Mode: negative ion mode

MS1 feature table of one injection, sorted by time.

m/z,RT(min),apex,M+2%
123.896,7.65,6.1e0,-
469.760,7.66,3.0e0,-
178.976,7.67,1.3e1,-
127.868,7.68,2.5e1,-
162.839,7.69,1.2e1,-
118.930,7.69,9.1e0,-
103.916,7.70,1.5e1,-
100.933,7.71,2.3e1,-
458.148,7.71,8.1e0,-
146.938,7.73,1.6e1,-
118.993,7.73,8.1e0,-
170.830,7.73,8.1e0,-
287.774,7.73,3.0e0,-
160.840,7.74,1.3e1,-
127.872,7.75,1.9e1,-
165.908,7.75,6.1e0,-
125.873,7.76,3.5e1,-
102.948,7.76,2.5e1,-
103.922,7.76,1.2e1,-
163.864,7.76,7.4e0,-
135.907,7.76,7.1e0,-
144.926,7.77,1.5e1,-
134.893,7.78,1.8e1,-
136.893,7.80,9.1e0,-
170.832,7.81,9.0e0,-
173.865,7.83,1.3e1,-
178.977,7.84,1.2e1,-
405.273,7.84,7.1e0,-
629.155,7.84,3.0e0,-
122.894,7.85,6.0e0,-
137.895,7.85,4.1e0,-
174.827,7.85,3.0e0,-
207.837,7.86,9.8e0,-
534.086,7.86,6.1e0,-
693.345,7.86,3.3e0,-
562.094,7.86,1.6e1,-
114.934,7.87,9.1e0,-
153.872,7.87,6.1e0,-
634.042,7.87,4.1e0,-
100.928,7.88,2.1e1,-
178.972,7.89,1.0e1,-
160.838,7.91,6.1e0,-
112.984,7.91,4.5e0,-
125.929,7.92,1.0e1,-
219.859,7.92,6.6e0,-
118.992,7.92,1.0e1,-
172.832,7.93,1.1e1,-
262.859,7.93,9.1e0,-
103.921,7.94,1.4e1,-
134.986,7.94,1.2e1,-
215.868,7.94,5.1e0,-
199.803,7.94,4.6e0,-
162.983,7.95,1.6e1,-
197.797,7.95,5.5e0,-
207.831,7.96,6.1e0,-
183.013,7.97,1.5e1,-
174.821,7.97,5.1e0,-
122.892,7.97,4.4e0,-
127.869,7.97,1.8e1,-
125.930,7.97,1.6e1,-
178.976,7.97,9.6e0,-
195.809,7.97,6.1e0,-
157.861,7.97,5.1e0,-
534.100,7.99,2.0e1,-
517.094,7.99,1.8e1,-
159.867,8.00,8.1e0,-
155.859,8.00,3.0e0,-
172.869,8.01,7.1e0,-
117.928,8.03,2.1e1,-
197.806,8.03,8.1e0,-
101.930,8.04,5.1e0,-
112.980,8.05,1.0e1,-
159.863,8.06,9.1e0,-
564.105,8.07,1.7e1,-
173.870,8.07,1.5e1,-
680.047,8.08,4.1e0,-
160.838,8.08,1.3e1,-
216.849,8.08,5.7e0,-
114.935,8.09,1.2e1,-
136.883,8.09,7.6e0,-
178.979,8.11,9.8e0,-
144.937,8.11,5.4e0,-
562.098,8.13,3.1e1,-
134.895,8.13,1.7e1,-
153.874,8.13,7.1e0,-
102.946,8.14,2.5e1,-
162.838,8.14,1.5e1,-
117.930,8.14,1.5e1,-
145.929,8.15,9.1e0,-
172.829,8.17,1.0e1,-
125.925,8.17,8.8e0,-
150.911,8.17,6.1e0,-
134.988,8.18,1.4e1,-
199.857,8.18,8.1e0,-
103.917,8.20,1.6e1,-
178.974,8.20,8.1e0,-
205.831,8.20,6.1e0,-
562.087,8.21,3.2e1,-
125.873,8.22,3.3e1,-
102.948,8.22,2.7e1,-
172.867,8.22,9.1e0,-
143.863,8.23,7.3e0,-
115.922,8.24,3.2e1,-
125.929,8.24,1.4e1,-
114.938,8.24,9.1e0,-
199.800,8.24,8.6e0,-
136.895,8.24,8.1e0,-
153.868,8.24,6.1e0,-
164.831,8.24,5.1e0,-
141.858,8.24,4.1e0,-
561.092,8.24,5.1e0,-
162.985,8.25,1.4e1,-
564.102,8.25,1.2e1,-
103.921,8.25,1.2e1,-
534.098,8.25,1.1e1,-
216.869,8.25,4.7e0,-
117.925,8.26,1.7e1,-
112.987,8.26,6.1e0,-
207.844,8.27,8.1e0,-
146.939,8.28,1.8e1,-
178.975,8.28,8.1e0,-
176.827,8.28,3.0e0,-
123.899,8.29,6.2e0,-
118.987,8.29,6.1e0,-
141.866,8.30,1.0e1,-
206.974,8.30,2.0e1,-
100.932,8.30,1.7e1,-
103.918,8.30,1.6e1,-
125.924,8.31,1.1e1,-
169.891,8.31,7.1e0,-
272.782,8.31,4.1e0,-
125.871,8.32,2.8e1,-
170.830,8.32,1.2e1,-
168.833,8.32,5.1e0,-
186.878,8.32,3.2e0,-
335.814,8.32,3.0e0,-
173.868,8.33,1.4e1,-
197.806,8.33,1.2e1,-
512.252,8.34,7.1e0,-
152.896,8.35,7.1e0,-
958.423,8.35,4.1e0,-
533.135,8.35,3.0e0,-
144.921,8.35,1.3e1,-
114.933,8.35,1.1e1,-
217.858,8.35,1.0e1,-
122.894,8.35,4.1e0,-
143.931,8.35,3.9e0,-
118.995,8.36,5.1e0,-
100.929,8.37,1.4e1,-
147.893,8.37,3.0e0,-
127.870,8.39,2.7e1,-
160.843,8.39,1.7e1,-
178.837,8.39,4.1e0,-
136.895,8.40,7.7e0,-
179.841,8.40,6.1e0,-
138.017,8.40,4.1e0,-
162.981,8.41,1.3e1,-
195.809,8.41,1.3e1,-
123.900,8.41,1.1e1,-
563.091,8.41,4.1e0,-
152.905,8.42,5.1e0,-
100.933,8.43,1.9e1,-
511.249,8.45,1.8e1,-
158.893,8.46,3.0e0,-
162.833,8.46,1.1e1,-
112.989,8.46,8.1e0,-
123.898,8.46,5.9e0,-
511.259,8.47,1.5e1,-
405.269,8.47,1.0e1,-
122.892,8.48,8.1e0,-
102.946,8.49,2.1e1,-
125.927,8.49,1.6e1,-
170.831,8.49,1.3e1,-
484.690,8.50,3.0e0,-
332.798,8.52,2.0e0,-
186.878,8.52,6.1e0,-
195.811,8.53,1.3e1,-
141.865,8.53,1.1e1,-
162.979,8.53,9.9e0,-
152.901,8.53,6.1e0,-
117.927,8.54,2.3e1,-
218.866,8.54,1.0e1,-
136.888,8.54,9.3e0,-
124.891,8.54,5.1e0,-
127.942,8.55,5.7e0,-
151.911,8.55,3.4e0,-
206.969,8.56,1.8e1,-
114.937,8.57,1.5e1,-
163.877,8.57,7.1e0,-
543.730,8.58,3.6e0,-
122.897,8.59,1.1e1,-
101.937,8.59,1.1e1,-
199.853,8.59,9.1e0,-
118.015,8.59,2.0e0,-
205.840,8.60,9.1e0,-
134.895,8.61,2.1e1,-
379.797,8.61,4.1e0,-
162.838,8.62,1.8e1,-
157.868,8.62,9.1e0,-
125.873,8.63,3.6e1,-
